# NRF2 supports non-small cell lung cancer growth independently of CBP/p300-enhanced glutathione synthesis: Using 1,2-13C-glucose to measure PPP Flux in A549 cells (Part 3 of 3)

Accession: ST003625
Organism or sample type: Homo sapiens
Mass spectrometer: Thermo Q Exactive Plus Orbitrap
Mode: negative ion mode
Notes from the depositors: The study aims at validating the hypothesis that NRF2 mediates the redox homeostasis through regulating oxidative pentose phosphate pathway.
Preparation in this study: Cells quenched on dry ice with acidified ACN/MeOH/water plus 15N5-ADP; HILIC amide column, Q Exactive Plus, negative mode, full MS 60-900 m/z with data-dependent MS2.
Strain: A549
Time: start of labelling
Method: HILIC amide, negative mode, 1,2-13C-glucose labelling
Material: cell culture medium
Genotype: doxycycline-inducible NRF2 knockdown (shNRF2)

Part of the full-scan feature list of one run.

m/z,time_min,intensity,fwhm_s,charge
225.926,2.20,1.1e5,3,-
236.953,2.21,4.4e5,4,-
169.876,2.21,2.9e5,4,-
119.034,2.21,1.4e6,1,-
243.160,2.21,1.8e5,6,-
351.221,2.21,1.0e5,15,-
249.002,2.21,8.0e4,6,-
99.019,2.21,7.5e4,12,-
140.985,2.22,2.9e5,6,-
130.991,2.22,1.6e6,7,-
119.034,2.22,1.5e6,2,-
91.029,2.22,6.0e5,9,1
269.212,2.22,7.1e4,5,-
249.100,2.23,4.4e5,6,-
125.899,2.23,1.2e5,4,-
294.982,2.23,8.7e4,16,-
285.271,2.23,8.6e4,1,-
98.023,2.24,9.1e5,3,-
204.077,2.24,7.9e4,4,-
379.252,2.24,7.3e4,13,-
194.855,2.24,1.0e5,7,-
339.904,2.25,2.3e5,29,-
196.852,2.25,8.0e4,3,-
337.906,2.26,5.1e5,40,-
392.846,2.26,1.1e5,8,-
159.914,2.26,8.3e4,1,-
125.899,2.27,8.8e4,3,-
125.042,2.27,1.2e5,8,-
98.023,2.28,9.2e5,1,1
248.846,2.28,4.6e5,5,-
140.985,2.28,2.6e5,7,-
240.036,2.28,1.1e5,17,-
287.984,2.28,7.4e4,13,-
60.001,2.28,1.4e5,3,-
146.907,2.28,1.3e5,4,-
120.055,2.29,7.2e4,12,-
251.059,2.29,9.6e4,17,-
281.983,2.29,7.6e4,34,-
130.991,2.30,1.2e6,2,-
381.881,2.31,2.1e5,15,-
101.034,2.31,1.2e5,20,-
346.260,2.31,9.9e4,18,-
125.899,2.31,9.3e4,3,-
390.847,2.31,8.0e4,9,-
253.217,2.31,7.6e4,18,-
98.023,2.31,9.2e5,2,-
249.099,2.31,4.4e5,7,-
383.881,2.31,2.2e5,14,-
279.039,2.31,1.3e5,4,-
82.040,2.31,1.0e5,32,-
248.952,2.32,1.2e5,19,-
339.327,2.32,7.3e4,28,-
130.991,2.32,1.2e6,3,-
134.893,2.32,1.0e6,1,-
243.062,2.32,7.4e4,5,-
135.030,2.33,2.2e5,6,-
223.019,2.33,1.1e5,5,-
306.058,2.34,2.1e5,6,-
116.971,2.34,1.1e5,7,-
125.899,2.35,1.0e5,3,-
248.850,2.36,2.4e5,2,-
330.032,2.36,4.4e5,77,-
60.019,2.36,2.1e5,2,-
216.981,2.36,2.4e5,4,-
253.074,2.36,8.3e4,13,-
112.050,2.37,5.0e5,5,-
125.898,2.37,9.2e4,5,-
248.948,2.37,7.9e4,4,-
337.236,2.37,6.9e4,3,-
106.040,2.38,3.2e5,29,-
122.024,2.38,7.5e4,4,-
162.939,2.38,8.4e4,27,-
222.090,2.39,1.3e5,4,-
248.846,2.40,3.9e5,8,-
249.109,2.40,8.8e4,3,-
153.029,2.40,1.3e5,7,-
95.024,2.40,1.1e5,17,-
143.063,2.41,9.7e4,4,-
135.970,2.41,8.8e5,10,-
146.907,2.41,1.7e5,4,-
98.023,2.42,8.3e5,2,-
101.023,2.42,7.4e5,2,-
248.998,2.42,8.8e4,13,-
61.019,2.43,1.8e5,3,-
122.035,2.43,9.5e4,15,-
153.029,2.44,1.2e5,15,-
249.100,2.44,3.8e5,8,-
123.055,2.44,3.0e5,50,-
248.842,2.44,1.7e5,2,-
134.864,2.44,1.6e5,12,-
127.050,2.45,9.4e4,15,-
130.991,2.45,1.3e6,8,-
125.899,2.45,1.1e5,2,-
209.948,2.45,1.0e5,3,-
245.034,2.45,7.6e4,5,-
173.045,2.47,1.3e5,4,-
98.023,2.47,7.0e5,3,-
129.091,2.47,3.8e5,51,1
134.893,2.48,8.3e5,2,-
125.899,2.48,1.0e5,3,-
112.985,2.49,4.8e5,3,-
226.083,2.49,1.6e5,4,-
134.893,2.50,6.0e5,3,-
62.003,2.50,1.5e5,5,-
187.060,2.51,2.5e5,4,-
136.025,2.51,8.2e4,15,-
111.007,2.52,7.0e4,2,-
98.023,2.53,6.5e5,16,-
298.060,2.53,9.4e4,37,-
248.846,2.53,3.4e5,5,-
286.912,2.53,2.3e5,56,-
82.028,2.53,1.7e5,16,-
61.971,2.54,1.6e5,4,-
61.985,2.54,1.4e5,8,-
354.086,2.54,9.7e4,13,-
130.991,2.54,1.1e6,2,-
328.070,2.54,1.2e5,18,-
125.899,2.54,9.8e4,6,-
134.893,2.54,5.3e5,3,-
119.946,2.54,4.4e5,25,-
217.011,2.55,1.4e5,25,-
122.035,2.55,1.1e5,7,-
130.991,2.56,9.5e5,3,-
91.029,2.56,7.5e5,32,-
60.019,2.56,2.6e5,4,-
116.024,2.56,1.8e5,7,-
95.024,2.57,1.2e5,17,-
114.030,2.57,9.5e4,2,-
60.031,2.58,1.5e5,3,-
97.003,2.58,7.9e4,3,-
157.036,2.58,9.4e5,4,1
135.970,2.58,7.8e5,2,-
357.061,2.58,2.2e5,3,1
125.899,2.59,1.1e5,8,-
178.026,2.59,7.1e4,3,-
220.032,2.59,1.5e5,4,-
239.068,2.59,7.6e4,4,-
217.020,2.60,2.8e5,4,-
229.144,2.60,7.8e4,4,-
242.043,2.60,6.0e5,25,-
131.025,2.60,1.5e5,5,-
179.046,2.60,1.3e5,5,-
121.049,2.61,7.9e4,4,-
130.991,2.62,8.7e5,2,-
181.071,2.62,1.8e5,4,-
135.970,2.62,7.9e5,20,-
61.020,2.63,1.6e5,2,-
136.060,2.64,5.6e5,3,-
249.100,2.64,3.1e5,9,-
300.181,2.64,2.9e5,3,1
115.075,2.64,3.3e5,51,-
131.070,2.64,1.2e5,4,-
187.060,2.65,1.2e5,4,-
130.991,2.67,9.3e5,4,-
61.019,2.68,1.6e5,5,-
99.019,2.68,8.7e4,11,-
60.019,2.68,2.1e5,1,-
171.077,2.68,1.8e5,9,-
215.067,2.69,1.1e6,9,1
147.945,2.69,7.6e4,15,-
211.931,2.69,7.2e4,34,-
325.089,2.69,6.5e5,6,1
248.846,2.69,2.9e5,6,-
298.070,2.69,2.5e5,5,-
60.001,2.69,1.6e5,4,-
125.899,2.69,1.2e5,1,-
151.025,2.69,8.0e5,3,1
60.019,2.70,2.0e5,1,-
300.067,2.70,9.6e4,8,-
140.985,2.71,2.9e5,20,-
103.039,2.71,2.7e5,3,-
214.021,2.71,1.2e5,3,-
125.899,2.71,1.3e5,4,-
189.040,2.72,9.1e4,3,-
249.100,2.74,2.8e5,6,-
288.909,2.74,1.1e5,42,-
369.097,2.74,9.0e4,9,-
172.097,2.74,2.1e5,3,-
125.899,2.75,1.2e5,5,-
116.971,2.76,1.4e5,11,-
140.985,2.77,6.3e5,2,-
192.883,2.77,1.2e5,29,-
327.086,2.77,1.2e5,30,-
225.113,2.77,3.3e5,4,1
112.984,2.78,6.3e5,16,-
165.021,2.78,1.6e5,4,-
100.932,2.78,3.4e5,3,-
248.846,2.78,2.7e5,5,-
115.919,2.78,1.1e5,3,-
144.922,2.78,1.1e5,3,-
91.002,2.78,1.0e5,3,-
202.987,2.79,1.2e6,6,1
188.971,2.79,2.9e5,3,-
105.018,2.79,1.4e5,3,-
256.069,2.79,9.0e4,17,-
95.975,2.80,1.1e5,2,-
91.049,2.81,3.1e5,1,-
91.049,2.83,6.5e5,2,-
249.100,2.83,2.6e5,5,-
217.070,2.83,1.1e5,2,-
